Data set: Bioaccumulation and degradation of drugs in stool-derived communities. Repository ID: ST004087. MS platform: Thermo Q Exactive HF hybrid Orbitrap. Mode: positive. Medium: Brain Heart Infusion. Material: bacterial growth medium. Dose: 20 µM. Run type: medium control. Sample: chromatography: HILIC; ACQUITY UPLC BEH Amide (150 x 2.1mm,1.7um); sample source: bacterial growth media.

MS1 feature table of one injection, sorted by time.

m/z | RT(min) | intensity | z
395.204 | 2.93 | 5.2e5 | -
666.663 | 2.93 | 4.1e5 | 3
446.261 | 2.94 | 4.3e6 | 1
476.199 | 2.94 | 4.1e6 | -
234.109 | 2.94 | 3.8e6 | 1
364.066 | 2.94 | 3.8e6 | -
375.224 | 2.94 | 3.6e6 | 1
157.074 | 2.94 | 3.4e6 | -
374.240 | 2.94 | 1.8e6 | -
361.220 | 2.94 | 1.4e6 | -
695.673 | 2.94 | 1.2e6 | 3
221.077 | 2.94 | 1.1e6 | -
95.061 | 2.94 | 1.1e6 | -
404.251 | 2.94 | 1.1e6 | -
251.192 | 2.94 | 1.0e6 | -
408.235 | 2.94 | 9.7e5 | -
83.061 | 2.94 | 9.6e5 | -
400.719 | 2.94 | 8.8e5 | -
152.057 | 2.94 | 8.4e5 | -
476.272 | 2.94 | 7.2e5 | -
432.244 | 2.94 | 6.8e5 | -
440.239 | 2.94 | 6.7e5 | -
427.231 | 2.94 | 5.0e5 | -
342.177 | 2.94 | 5.0e5 | -
257.197 | 2.94 | 2.0e6 | -
675.284 | 2.94 | 1.8e6 | 1
400.230 | 2.94 | 1.7e6 | -
260.172 | 2.94 | 1.5e6 | -
414.246 | 2.94 | 1.4e6 | -
261.119 | 2.94 | 1.2e6 | -
193.082 | 2.94 | 1.1e6 | -
112.087 | 2.94 | 1.1e6 | -
93.045 | 2.94 | 9.1e5 | -
290.208 | 2.94 | 7.6e5 | -
315.713 | 2.94 | 6.3e5 | -
108.056 | 2.94 | 5.9e5 | -
597.806 | 2.94 | 5.5e5 | -
542.257 | 2.94 | 4.7e5 | -
445.277 | 2.94 | 4.3e5 | -
111.056 | 2.94 | 4.3e5 | -
158.092 | 2.95 | 3.8e6 | -
457.277 | 2.95 | 2.4e6 | 1
336.140 | 2.95 | 1.8e6 | -
252.134 | 2.95 | 1.5e6 | -
675.331 | 2.95 | 1.5e6 | -
181.157 | 2.95 | 1.0e6 | -
174.472 | 2.95 | 9.9e5 | -
175.770 | 2.95 | 9.8e5 | -
265.239 | 2.95 | 7.9e5 | -
275.179 | 2.95 | 7.9e5 | -
388.231 | 2.95 | 6.4e5 | -
90.055 | 2.96 | 3.4e6 | -
112.076 | 2.96 | 1.5e6 | -
315.203 | 2.96 | 1.4e6 | -
582.302 | 2.96 | 1.3e6 | 2
322.708 | 2.96 | 1.3e6 | -
174.135 | 2.96 | 1.2e6 | -
438.736 | 2.96 | 1.2e6 | -
440.214 | 2.96 | 8.3e5 | -
258.187 | 2.96 | 7.0e5 | -
517.297 | 2.96 | 4.6e5 | -
85.076 | 2.96 | 3.7e5 | -
263.088 | 2.96 | 2.9e6 | -
577.247 | 2.96 | 2.8e6 | -
372.224 | 2.96 | 2.6e6 | -
138.137 | 2.96 | 2.6e6 | -
293.219 | 2.96 | 2.5e6 | -
317.193 | 2.96 | 2.2e6 | -
101.108 | 2.96 | 1.6e6 | -
360.224 | 2.96 | 1.5e6 | -
102.092 | 2.96 | 1.0e6 | -
191.066 | 2.96 | 1.0e6 | -
131.084 | 2.96 | 8.9e5 | -
146.614 | 2.96 | 8.3e5 | -
147.614 | 2.96 | 7.8e5 | -
431.262 | 2.96 | 7.8e5 | -
92.131 | 2.96 | 7.2e5 | -
220.093 | 2.96 | 5.7e5 | -
478.598 | 2.96 | 4.2e5 | -
490.215 | 2.97 | 3.6e6 | 1
430.241 | 2.97 | 3.4e6 | 1
257.234 | 2.97 | 2.8e6 | -
396.237 | 2.97 | 2.4e6 | 2
494.309 | 2.97 | 2.1e6 | 1
313.187 | 2.97 | 2.1e6 | -
669.352 | 2.97 | 1.3e6 | 2
301.187 | 2.97 | 8.8e5 | -
611.304 | 2.97 | 8.2e5 | -
517.274 | 2.97 | 6.6e5 | -
111.092 | 2.97 | 5.1e5 | -
632.843 | 2.97 | 4.3e5 | -
358.197 | 2.97 | 4.2e5 | -
247.658 | 2.97 | 3.1e6 | -
289.187 | 2.97 | 2.3e6 | -
70.066 | 2.97 | 1.4e6 | -
475.288 | 2.97 | 5.2e5 | -
61.539 | 2.97 | 4.9e5 | -
609.300 | 2.97 | 4.8e5 | -
231.623 | 2.98 | 1.3e6 | -
347.204 | 2.98 | 1.2e6 | -
533.275 | 2.98 | 1.1e6 | -
477.752 | 2.98 | 5.0e5 | -
64.034 | 2.98 | 3.8e5 | -
321.141 | 2.99 | 2.7e6 | -
391.146 | 2.99 | 2.1e6 | -
257.125 | 2.99 | 2.0e6 | -
391.201 | 2.99 | 1.8e6 | -
285.119 | 2.99 | 1.5e6 | -
657.329 | 2.99 | 1.4e6 | 2
522.765 | 2.99 | 1.3e6 | 2
260.053 | 2.99 | 1.2e6 | -
447.257 | 2.99 | 1.1e6 | -
558.324 | 2.99 | 1.1e6 | -
257.179 | 2.99 | 7.7e5 | -
249.072 | 2.99 | 7.6e5 | -
402.234 | 2.99 | 6.5e5 | -
113.071 | 2.99 | 6.5e5 | -
64.033 | 2.99 | 6.0e5 | -
219.147 | 2.99 | 5.2e5 | -
127.087 | 2.99 | 5.0e5 | -
367.869 | 2.99 | 4.2e5 | -
258.237 | 2.99 | 4.2e5 | -
64.088 | 2.99 | 4.1e5 | -
530.794 | 2.99 | 4.1e5 | -
347.193 | 2.99 | 3.3e6 | 1
213.098 | 2.99 | 3.0e6 | 1
319.198 | 2.99 | 2.4e6 | -
375.199 | 2.99 | 1.6e6 | -
219.134 | 2.99 | 1.3e6 | -
416.298 | 2.99 | 1.2e6 | -
662.823 | 2.99 | 1.2e6 | 2
416.226 | 2.99 | 1.1e6 | -
578.796 | 2.99 | 1.0e6 | -
314.146 | 2.99 | 9.5e5 | -
534.252 | 2.99 | 7.6e5 | -
267.156 | 2.99 | 6.6e5 | -
461.272 | 2.99 | 6.4e5 | -
406.158 | 2.99 | 6.4e5 | -
384.206 | 2.99 | 6.2e5 | -
344.722 | 2.99 | 5.6e5 | -
376.146 | 2.99 | 5.6e5 | -
458.236 | 2.99 | 4.9e5 | -
331.198 | 2.99 | 4.2e5 | -
258.174 | 2.99 | 3.9e5 | -
549.247 | 2.99 | 3.7e5 | -
327.221 | 2.99 | 3.4e5 | -
208.653 | 3.00 | 3.5e6 | 2
266.179 | 3.00 | 3.1e6 | 2
251.167 | 3.00 | 2.2e6 | 2
388.292 | 3.00 | 1.8e6 | 1
319.161 | 3.00 | 1.8e6 | -
318.130 | 3.00 | 1.8e6 | 1
194.650 | 3.00 | 1.6e6 | 2
222.656 | 3.00 | 1.5e6 | -
221.077 | 3.00 | 1.4e6 | -
473.273 | 3.00 | 1.2e6 | -
489.267 | 3.00 | 8.9e5 | -
662.318 | 3.00 | 8.4e5 | -
230.168 | 3.00 | 7.1e5 | -
226.082 | 3.00 | 6.7e5 | -
429.246 | 3.00 | 6.2e5 | -
233.125 | 3.00 | 5.7e5 | -
225.645 | 3.00 | 5.2e5 | -
445.314 | 3.00 | 5.2e5 | -
418.229 | 3.00 | 4.8e5 | -
588.294 | 3.00 | 4.4e5 | -
291.174 | 3.00 | 4.4e5 | -
436.728 | 3.00 | 3.9e5 | -
211.642 | 3.00 | 3.8e5 | -
548.294 | 3.00 | 3.5e5 | -
270.120 | 3.01 | 2.7e6 | 1
333.188 | 3.01 | 1.8e6 | -
294.148 | 3.01 | 1.5e6 | -
523.753 | 3.01 | 1.0e6 | 2
349.207 | 3.01 | 6.5e5 | -
322.155 | 3.01 | 5.5e5 | -
323.200 | 3.01 | 5.0e5 | -
256.645 | 3.01 | 4.9e5 | -
459.329 | 3.01 | 4.1e5 | -
406.219 | 3.01 | 3.8e5 | -
377.130 | 3.02 | 4.7e6 | 1
338.513 | 3.02 | 2.0e6 | 3
649.820 | 3.02 | 2.0e6 | 2
361.183 | 3.02 | 1.7e6 | -
346.209 | 3.02 | 1.3e6 | -
467.741 | 3.02 | 1.3e6 | 2
277.151 | 3.02 | 1.2e6 | -
163.108 | 3.02 | 1.0e6 | -
654.357 | 3.02 | 8.5e5 | 1
244.172 | 3.02 | 7.7e5 | -
360.199 | 3.02 | 7.5e5 | -
473.345 | 3.02 | 7.4e5 | -
237.176 | 3.02 | 7.0e5 | -
287.673 | 3.02 | 6.9e5 | -
405.210 | 3.02 | 6.9e5 | -
374.215 | 3.02 | 6.6e5 | -
287.244 | 3.02 | 5.6e5 | -
434.236 | 3.02 | 5.4e5 | -
525.316 | 3.02 | 5.3e5 | -
418.205 | 3.02 | 4.9e5 | -
408.209 | 3.02 | 4.6e5 | -
489.225 | 3.02 | 4.6e5 | 2
483.929 | 3.02 | 4.2e5 | -
315.688 | 3.02 | 4.0e5 | -
448.239 | 3.02 | 3.9e5 | -
349.718 | 3.02 | 3.9e5 | -
337.695 | 3.02 | 3.5e5 | -
342.141 | 3.02 | 3.4e5 | -
459.256 | 3.02 | 3.4e5 | -
387.713 | 3.02 | 2.5e6 | 2
205.118 | 3.02 | 1.3e6 | -
404.227 | 3.02 | 1.2e6 | 2
271.104 | 3.02 | 1.1e6 | -
551.231 | 3.02 | 1.1e6 | -
377.203 | 3.02 | 1.0e6 | -
215.648 | 3.02 | 9.8e5 | -
526.773 | 3.02 | 8.9e5 | 2
409.735 | 3.02 | 8.0e5 | -
273.173 | 3.02 | 7.5e5 | -
414.217 | 3.02 | 6.9e5 | 2
279.677 | 3.02 | 6.5e5 | -
244.124 | 3.02 | 6.4e5 | -
294.690 | 3.02 | 5.8e5 | -
287.177 | 3.02 | 5.7e5 | -
618.309 | 3.02 | 5.6e5 | -
250.172 | 3.02 | 5.2e5 | -
363.199 | 3.02 | 5.1e5 | -
286.685 | 3.02 | 5.0e5 | 2
258.679 | 3.02 | 4.5e5 | -
803.377 | 3.02 | 4.1e5 | -
278.682 | 3.02 | 3.6e5 | -
245.174 | 3.02 | 3.6e5 | -
373.683 | 3.02 | 3.4e5 | -
98.594 | 3.02 | 3.4e5 | -
397.256 | 3.03 | 4.3e6 | 1
591.294 | 3.03 | 3.6e6 | 2
199.132 | 3.03 | 1.7e6 | 2
376.219 | 3.03 | 1.1e6 | -
213.208 | 3.03 | 9.1e5 | -
489.115 | 3.03 | 5.5e5 | -
287.681 | 3.03 | 4.7e5 | -
325.167 | 3.03 | 4.3e5 | -
238.155 | 3.03 | 4.3e5 | -
298.685 | 3.03 | 4.1e5 | -
206.127 | 3.03 | 3.8e5 | -
369.735 | 3.03 | 3.7e5 | -
80.050 | 3.03 | 3.6e5 | -
321.208 | 3.03 | 3.4e5 | -
289.162 | 3.04 | 3.6e6 | 1
290.146 | 3.04 | 3.4e6 | -
518.265 | 3.04 | 2.0e6 | 2
335.193 | 3.04 | 1.5e6 | 1
374.276 | 3.04 | 1.4e6 | 1
295.150 | 3.04 | 1.3e6 | -
325.148 | 3.04 | 1.3e6 | 2
187.642 | 3.04 | 1.2e6 | -
252.163 | 3.04 | 9.2e5 | 2
237.164 | 3.04 | 9.1e5 | 2
332.193 | 3.04 | 8.5e5 | -
432.220 | 3.04 | 8.2e5 | -
383.240 | 3.04 | 7.0e5 | -
402.283 | 3.04 | 6.9e5 | -
272.682 | 3.04 | 5.1e5 | -
309.695 | 3.04 | 4.2e5 | -
307.205 | 3.04 | 4.1e5 | -
366.213 | 3.04 | 3.7e5 | 2
404.214 | 3.04 | 3.8e6 | 1
517.335 | 3.04 | 3.3e6 | 1
362.204 | 3.04 | 1.8e6 | -
146.165 | 3.04 | 1.7e6 | -
266.166 | 3.04 | 1.7e6 | 2
201.645 | 3.04 | 1.4e6 | 2
363.188 | 3.04 | 1.3e6 | -
252.169 | 3.04 | 7.0e5 | -
319.173 | 3.04 | 7.0e5 | -
391.194 | 3.04 | 6.7e5 | -
623.216 | 3.04 | 5.7e5 | -
476.711 | 3.04 | 4.6e5 | -
294.676 | 3.04 | 4.5e5 | -
419.213 | 3.04 | 4.1e5 | -
427.710 | 3.04 | 3.5e5 | -
390.198 | 3.05 | 1.5e6 | -
380.203 | 3.05 | 1.2e6 | -
173.134 | 3.05 | 1.1e6 | -
391.182 | 3.05 | 8.6e5 | -
410.214 | 3.05 | 5.8e5 | -
551.195 | 3.05 | 5.7e5 | -
518.247 | 3.05 | 5.5e5 | 1
388.713 | 3.05 | 3.7e5 | -
475.324 | 3.05 | 3.5e5 | -
321.177 | 3.05 | 3.4e5 | -
349.172 | 3.06 | 2.2e6 | 1
491.788 | 3.06 | 2.0e6 | 2
259.627 | 3.06 | 1.5e6 | 2
238.166 | 3.06 | 8.1e5 | -
377.167 | 3.06 | 6.2e5 | -
401.895 | 3.06 | 6.1e5 | 3
300.198 | 3.06 | 6.0e5 | -
401.263 | 3.06 | 5.9e5 | -
308.159 | 3.06 | 4.7e5 | -
485.974 | 3.06 | 4.3e5 | 3
265.674 | 3.06 | 4.2e5 | -
515.264 | 3.06 | 4.0e5 | -
251.671 | 3.06 | 3.9e5 | -
236.156 | 3.06 | 3.6e5 | -
250.159 | 3.06 | 3.5e5 | -
400.267 | 3.06 | 3.4e5 | -
366.187 | 3.06 | 3.4e5 | -
420.715 | 3.07 | 7.4e5 | 2
328.194 | 3.07 | 7.1e5 | -
200.637 | 3.07 | 6.8e5 | -
587.310 | 3.07 | 5.2e5 | 2
343.845 | 3.07 | 3.5e5 | -
373.178 | 3.07 | 4.1e5 | -
484.781 | 3.07 | 4.0e5 | -
301.685 | 3.07 | 3.5e5 | -
151.035 | 3.08 | 1.3e6 | 1
142.590 | 3.08 | 5.9e5 | -
156.593 | 3.08 | 4.7e5 | -
380.217 | 3.09 | 8.1e5 | 2
187.629 | 3.09 | 7.4e5 | -
261.037 | 3.09 | 4.6e5 | -
201.632 | 3.09 | 4.1e5 | -
118.065 | 3.09 | 1.4e6 | -
352.118 | 3.09 | 9.5e5 | 1
477.773 | 3.09 | 4.8e5 | 2
202.635 | 3.09 | 4.0e5 | -
173.626 | 3.09 | 3.9e5 | -
166.114 | 3.10 | 1.5e6 | 2
152.111 | 3.10 | 8.6e5 | 2
346.245 | 3.10 | 5.8e5 | 1
216.632 | 3.10 | 4.0e5 | -
216.140 | 3.10 | 3.9e5 | 1
374.251 | 3.10 | 3.8e5 | -
275.208 | 3.11 | 3.7e6 | 1
303.214 | 3.11 | 2.4e6 | 1
312.178 | 3.11 | 5.4e5 | -
376.256 | 3.11 | 3.5e5 | -
266.658 | 3.11 | 1.3e6 | 2
532.309 | 3.11 | 5.6e5 | 1
412.231 | 3.11 | 5.6e5 | -
362.240 | 3.11 | 3.8e5 | -
230.143 | 3.11 | 3.4e5 | -
357.694 | 3.12 | 8.4e5 | 2
380.235 | 3.14 | 4.2e5 | 2
426.223 | 3.15 | 1.3e6 | 2
284.484 | 3.16 | 3.7e5 | 3
322.175 | 3.16 | 4.8e5 | 2
390.704 | 3.17 | 1.8e6 | 2
118.065 | 3.17 | 1.8e6 | -
308.218 | 3.18 | 4.0e5 | 1
260.805 | 3.18 | 3.8e5 | 3
90.055 | 3.21 | 3.1e6 | -
118.065 | 3.23 | 2.0e6 | -
72.081 | 3.23 | 1.9e6 | -
107.071 | 3.24 | 8.3e5 | -
114.092 | 3.25 | 1.0e6 | -
129.139 | 3.26 | 5.0e5 | -
203.223 | 3.26 | 3.7e5 | -
147.169 | 3.27 | 4.7e5 | -
125.986 | 3.28 | 9.7e5 | -
74.097 | 3.28 | 1.4e6 | 1
72.081 | 3.29 | 1.9e6 | -
90.055 | 3.30 | 3.4e6 | -
60.045 | 3.30 | 1.3e6 | -
167.013 | 3.31 | 7.8e5 | -
74.061 | 3.31 | 4.8e5 | -
242.983 | 3.32 | 3.7e5 | -
81.017 | 3.33 | 1.0e6 | -
126.055 | 3.34 | 3.9e5 | -
159.969 | 3.35 | 5.0e5 | -
95.049 | 3.36 | 6.1e5 | 1
80.025 | 3.37 | 4.7e5 | 1
214.099 | 3.37 | 3.8e5 | -
214.101 | 3.37 | 3.8e5 | -
118.065 | 3.37 | 2.2e6 | -
113.964 | 3.38 | 4.2e5 | -
86.097 | 3.39 | 4.7e6 | -
72.081 | 3.39 | 1.8e6 | -
215.016 | 3.41 | 3.9e5 | -
60.045 | 3.41 | 1.4e6 | -
141.959 | 3.41 | 1.4e6 | -
114.092 | 3.41 | 1.4e6 | -
90.055 | 3.44 | 3.9e6 | -
118.065 | 3.44 | 2.5e6 | -
72.081 | 3.44 | 1.9e6 | -
107.071 | 3.47 | 9.8e5 | -
61.040 | 3.49 | 1.0e6 | -
72.081 | 3.50 | 1.8e6 | -
60.045 | 3.50 | 1.5e6 | -
100.076 | 3.51 | 1.1e6 | -
114.092 | 3.52 | 1.3e6 | -
61.040 | 3.52 | 1.2e6 | -
74.097 | 3.52 | 1.2e6 | -
182.985 | 3.53 | 3.0e6 | -
60.045 | 3.55 | 1.4e6 | -
90.055 | 3.60 | 3.1e6 | -
88.112 | 3.60 | 6.9e5 | -
90.055 | 3.64 | 3.0e6 | -
72.081 | 3.65 | 1.7e6 | -
